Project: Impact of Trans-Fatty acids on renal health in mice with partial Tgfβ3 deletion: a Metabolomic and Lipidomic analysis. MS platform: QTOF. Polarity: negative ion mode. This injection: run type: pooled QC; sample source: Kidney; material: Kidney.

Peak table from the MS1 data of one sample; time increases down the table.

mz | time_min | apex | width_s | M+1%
948.564 | 15.23 | 1.0e3 | 11 | -
830.495 | 15.23 | 9.9e2 | 11 | -
709.461 | 15.25 | 2.0e3 | 12 | -
1140.760 | 15.26 | 2.2e3 | 10 | 48
821.558 | 15.26 | 1.3e3 | 62 | -
902.491 | 15.26 | 1.3e3 | 19 | -
872.450 | 15.26 | 1.1e3 | 40 | -
922.463 | 15.28 | 1.1e3 | 15 | -
164.895 | 15.28 | 1.1e3 | 29 | -
608.037 | 15.28 | 1.0e3 | 35 | -
919.462 | 15.30 | 2.4e3 | 22 | 88
1004.045 | 15.30 | 1.9e3 | 14 | 147
243.889 | 15.30 | 1.0e3 | 28 | -
821.636 | 15.30 | 1.0e3 | 14 | -
710.463 | 15.30 | 1.0e3 | 8 | -
870.536 | 15.31 | 1.3e3 | 6 | -
949.156 | 15.31 | 1.0e3 | 63 | -
986.453 | 15.33 | 1.8e3 | 13 | -
158.980 | 15.35 | 1.5e3 | 36 | -
928.566 | 15.35 | 1.2e3 | 24 | -
967.105 | 15.35 | 1.0e3 | 59 | 97
893.453 | 15.36 | 2.5e3 | 20 | -
979.129 | 15.36 | 1.9e3 | 70 | -
299.937 | 15.36 | 1.3e3 | 29 | -
254.935 | 15.36 | 1.2e3 | 54 | -
752.550 | 15.38 | 1.2e3 | 18 | -
217.861 | 15.38 | 1.1e3 | 37 | -
961.448 | 15.38 | 1.0e3 | 24 | -
126.936 | 15.40 | 9.9e2 | 16 | -
127.870 | 15.41 | 2.7e3 | 30 | -
856.515 | 15.41 | 2.4e3 | 10 | 70
674.513 | 15.41 | 2.3e3 | 13 | 45
136.910 | 15.41 | 1.2e3 | 32 | -
926.510 | 15.43 | 2.6e3 | 15 | 56
924.504 | 15.43 | 1.5e3 | 26 | -
1004.454 | 15.43 | 1.3e3 | 15 | -
142.897 | 15.43 | 1.1e3 | 58 | -
934.459 | 15.43 | 1.1e3 | 29 | -
884.505 | 15.45 | 2.3e3 | 20 | -
1030.702 | 15.45 | 2.2e3 | 11 | 52
726.536 | 15.45 | 2.0e3 | 20 | -
1003.450 | 15.45 | 1.1e3 | 13 | -
994.495 | 15.45 | 1.0e3 | 12 | 70
894.460 | 15.46 | 3.5e3 | 21 | 49
935.463 | 15.46 | 3.1e3 | 14 | -
920.480 | 15.46 | 1.5e3 | 26 | 86
962.451 | 15.46 | 1.3e3 | 23 | 68
114.949 | 15.46 | 9.9e2 | 90 | -
930.581 | 15.48 | 3.3e3 | 14 | 58
940.475 | 15.48 | 1.0e3 | 13 | -
1024.443 | 15.48 | 1.0e3 | 39 | -
887.465 | 15.50 | 2.2e3 | 18 | -
955.453 | 15.51 | 3.3e3 | 45 | 71
946.576 | 15.51 | 3.1e3 | 31 | 62
941.476 | 15.51 | 1.3e3 | 47 | 62
444.973 | 15.51 | 1.0e3 | 100 | -
1014.058 | 15.51 | 1.0e3 | 8 | 159
888.469 | 15.53 | 2.9e3 | 12 | 49
955.546 | 15.53 | 1.4e3 | 53 | 70
473.283 | 15.55 | 2.2e3 | 201 | 32
373.045 | 15.55 | 1.3e3 | 165 | -
981.459 | 15.56 | 2.4e3 | 30 | -
901.510 | 15.56 | 1.9e3 | 36 | -
874.516 | 15.56 | 1.3e3 | 16 | -
964.483 | 15.58 | 1.9e3 | 24 | 71
928.514 | 15.58 | 1.9e3 | 24 | -
867.467 | 15.58 | 1.6e3 | 19 | 49
851.514 | 15.58 | 1.4e3 | 20 | -
915.473 | 15.60 | 3.6e3 | 17 | 90
953.473 | 15.60 | 3.1e3 | 20 | 68
914.529 | 15.60 | 2.9e3 | 19 | 56
902.440 | 15.60 | 2.2e3 | 17 | 60
943.486 | 15.60 | 2.0e3 | 22 | -
880.519 | 15.60 | 1.8e3 | 25 | 64
1025.452 | 15.60 | 1.7e3 | 27 | -
442.973 | 15.60 | 1.3e3 | 116 | -
925.505 | 15.60 | 1.3e3 | 42 | -
876.513 | 15.61 | 1.8e3 | 16 | 52
313.078 | 15.61 | 1.7e3 | 224 | -
930.509 | 15.61 | 1.5e3 | 13 | -
866.465 | 15.63 | 2.6e3 | 19 | -
269.131 | 15.63 | 1.6e3 | 351 | -
824.499 | 15.63 | 1.1e3 | 19 | 71
909.457 | 15.65 | 1.8e3 | 30 | -
944.490 | 15.65 | 1.2e3 | 30 | -
948.508 | 15.65 | 1.1e3 | 27 | -
864.511 | 15.66 | 2.8e3 | 19 | 58
982.459 | 15.66 | 2.4e3 | 32 | 54
929.510 | 15.66 | 2.3e3 | 19 | -
303.233 | 15.66 | 1.9e3 | 22 | -
283.264 | 15.66 | 1.1e3 | 39 | -
900.506 | 15.68 | 3.4e3 | 41 | -
988.692 | 15.68 | 2.2e3 | 16 | 70
737.531 | 15.68 | 1.6e3 | 20 | -
886.488 | 15.68 | 1.3e3 | 18 | -
297.047 | 15.70 | 1.8e3 | 200 | -
971.508 | 15.70 | 1.5e3 | 26 | -
701.459 | 15.70 | 1.0e3 | 17 | -
910.458 | 15.71 | 2.9e3 | 46 | -
1048.442 | 15.71 | 1.9e3 | 33 | 52
